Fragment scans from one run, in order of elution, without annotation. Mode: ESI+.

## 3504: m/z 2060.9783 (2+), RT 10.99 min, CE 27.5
* 343.5722 -> 3;
* 489.2408 -> 3;
* 627.5379 -> 6;
* 649.5187 -> 100;
* 650.5215 -> 35;
* 651.5280 -> 8;
* 675.5319 -> 23;
* 676.5407 -> 10;
* 773.5110 -> 60;
* 774.5141 -> 22;
* 775.5252 -> 6;
* 799.5264 -> 14;
* 810.5991 -> 4;
* 824.6087 -> 4;
* 832.5859 -> 83;
* 833.5856 -> 34;
* 834.6014 -> 5;
* 858.6019 -> 19;
* 859.4418 -> 4;
* 859.5997 -> 6;
* 874.6750 -> 3;
* 1098.0159 -> 4;
* 2530.1541 -> 4;
* 3472.5947 -> 4

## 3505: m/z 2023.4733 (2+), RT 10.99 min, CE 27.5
* 284.9704 -> 2;
* 489.2400 -> 3;
* 529.9694 -> 3;
* 577.5252 -> 4;
* 599.4999 -> 13;
* 600.5101 -> 5;
* 625.5203 -> 5;
* 627.5374 -> 7;
* 628.5441 -> 5;
* 649.5185 -> 100;
* 650.5225 -> 32;
* 651.5320 -> 7;
* 723.4962 -> 15;
* 724.5092 -> 6;
* 749.5155 -> 5;
* 773.5109 -> 61;
* 774.5128 -> 24;
* 775.5271 -> 8;
* 782.5739 -> 20;
* 783.5771 -> 7;
* 784.5839 -> 3;
* 808.5864 -> 9;
* 832.5865 -> 80;
* 833.5916 -> 34;
* 834.5888 -> 9;
* 977.7982 -> 3;
* 2183.6892 -> 4;
* 3107.9546 -> 5

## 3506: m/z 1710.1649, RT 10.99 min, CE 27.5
* 146.9823 -> 19;
* 146.9910 -> 3;
* 149.7556 -> 2;
* 184.0734 -> 3;
* 198.0889 -> 5;
* 275.0457 -> 4;
* 351.0230 -> 3;
* 485.9210 -> 4;
* 507.6661 -> 4;
* 627.5394 -> 8;
* 628.5411 -> 5;
* 649.5173 -> 100;
* 650.5220 -> 36;
* 773.5085 -> 40;
* 774.5069 -> 19;
* 832.5848 -> 39;
* 833.5923 -> 15;
* 1600.8160 -> 5

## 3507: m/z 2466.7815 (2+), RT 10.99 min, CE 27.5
* 621.1831 -> 7;
* 649.5168 -> 68;
* 650.5275 -> 38;
* 651.5338 -> 7;
* 675.5340 -> 11;
* 676.5302 -> 9;
* 685.2876 -> 8;
* 773.5114 -> 54;
* 774.5151 -> 27;
* 775.5248 -> 9;
* 799.5310 -> 10;
* 832.5852 -> 100;
* 833.5883 -> 50;
* 858.5964 -> 13;
* 859.6067 -> 12;
* 1167.4761 -> 8;
* 1299.3531 -> 9;
* 1374.6653 -> 8;
* 1642.1464 -> 13;
* 2614.8730 -> 9;
* 2712.3679 -> 10;
* 2866.7603 -> 9;
* 3907.8049 -> 10

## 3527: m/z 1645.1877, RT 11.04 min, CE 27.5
* 113.5069 -> 6;
* 124.9996 -> 7;
* 129.4788 -> 6;
* 146.9826 -> 44;
* 146.9922 -> 8;
* 184.0739 -> 100;
* 198.0887 -> 10;
* 204.2005 -> 7;
* 208.8367 -> 7;
* 215.9477 -> 8;
* 321.8471 -> 8;
* 398.1342 -> 9;
* 406.8765 -> 10;
* 448.1264 -> 10;
* 625.5226 -> 26;
* 626.5261 -> 17;
* 649.5166 -> 15;
* 650.5197 -> 16;
* 675.5372 -> 31;
* 676.5360 -> 19;
* 688.8123 -> 12;
* 800.5233 -> 12;
* 840.7078 -> 11;
* 896.1196 -> 12

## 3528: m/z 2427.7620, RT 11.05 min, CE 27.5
* 168.0080 -> 8;
* 182.9222 -> 7;
* 184.0736 -> 14;
* 194.0488 -> 9;
* 198.0894 -> 22;
* 603.5363 -> 18;
* 625.5176 -> 100;
* 626.5265 -> 19;
* 649.5212 -> 29;
* 650.5257 -> 17;
* 749.5126 -> 47;
* 750.5186 -> 27;
* 773.5186 -> 15;
* 808.5848 -> 65;
* 809.5982 -> 31;
* 832.5924 -> 16

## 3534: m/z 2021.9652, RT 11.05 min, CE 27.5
* 146.9820 -> 35;
* 184.0744 -> 29;
* 239.2727 -> 7;
* 242.1206 -> 8;
* 248.1544 -> 8;
* 499.0342 -> 9;
* 603.5399 -> 28;
* 625.5197 -> 100;
* 626.5220 -> 16;
* 749.5093 -> 52;
* 750.5070 -> 11;
* 808.5829 -> 65;
* 809.5974 -> 30;
* 1096.2533 -> 11;
* 1714.4329 -> 12

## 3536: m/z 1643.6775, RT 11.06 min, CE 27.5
* 114.9901 -> 38;
* 131.1993 -> 40;
* 145.5904 -> 43;
* 146.9815 -> 100;
* 184.0740 -> 91;
* 235.6709 -> 71;
* 278.0966 -> 53;
* 340.0817 -> 58;
* 384.9531 -> 59;
* 497.6207 -> 76;
* 650.5181 -> 100

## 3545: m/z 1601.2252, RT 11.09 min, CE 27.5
* 125.0000 -> 4;
* 184.0740 -> 100;
* 185.0776 -> 16;
* 186.0783 -> 5;
* 198.0899 -> 2;
* 502.3362 -> 2

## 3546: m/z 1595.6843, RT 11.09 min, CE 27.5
* 124.9999 -> 3;
* 146.9822 -> 44;
* 184.0739 -> 100;
* 198.0895 -> 7;
* 465.2413 -> 2;
* 603.5367 -> 15;
* 604.5385 -> 11;
* 625.5184 -> 54;
* 626.5220 -> 37;
* 627.5284 -> 3;
* 749.5117 -> 25;
* 750.5149 -> 20;
* 786.6136 -> 2;
* 808.5848 -> 22;
* 809.5882 -> 18;
* 810.5956 -> 4

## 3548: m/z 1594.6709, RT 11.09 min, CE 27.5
* 146.9822 -> 49;
* 184.0740 -> 7;
* 198.0895 -> 6;
* 465.2391 -> 5;
* 603.5364 -> 30;
* 604.5406 -> 3;
* 625.5185 -> 100;
* 626.5226 -> 11;
* 749.5113 -> 55;
* 750.5151 -> 6;
* 808.5850 -> 46;
* 809.5842 -> 5

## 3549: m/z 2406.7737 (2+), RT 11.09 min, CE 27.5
* 354.9226 -> 5;
* 477.9106 -> 6;
* 527.5370 -> 6;
* 603.5330 -> 10;
* 625.5212 -> 58;
* 626.5181 -> 25;
* 649.5249 -> 18;
* 650.5269 -> 9;
* 651.5289 -> 10;
* 668.0119 -> 7;
* 749.5109 -> 54;
* 750.5140 -> 27;
* 751.5159 -> 8;
* 773.5150 -> 13;
* 808.5839 -> 100;
* 809.5895 -> 48;
* 810.5937 -> 16;
* 832.5844 -> 23;
* 833.5874 -> 16;
* 834.5986 -> 14;
* 858.5977 -> 9;
* 859.5928 -> 8;
* 1217.3755 -> 7;
* 1220.5964 -> 7;
* 1595.1838 -> 7;
* 2003.7762 -> 8;
* 2117.0186 -> 8;
* 4455.3662 -> 10

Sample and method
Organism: Mus musculus
Instrument: Thermo Q Exactive Orbitrap
This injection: treatment: dimethyl fumarate; material: blood plasma; medium: control diet; chromatography: Reversed phase; Thermo Acclaim C30 (150 x 2.1mm,3um); sample source: Plasma; diet: ctrl
Data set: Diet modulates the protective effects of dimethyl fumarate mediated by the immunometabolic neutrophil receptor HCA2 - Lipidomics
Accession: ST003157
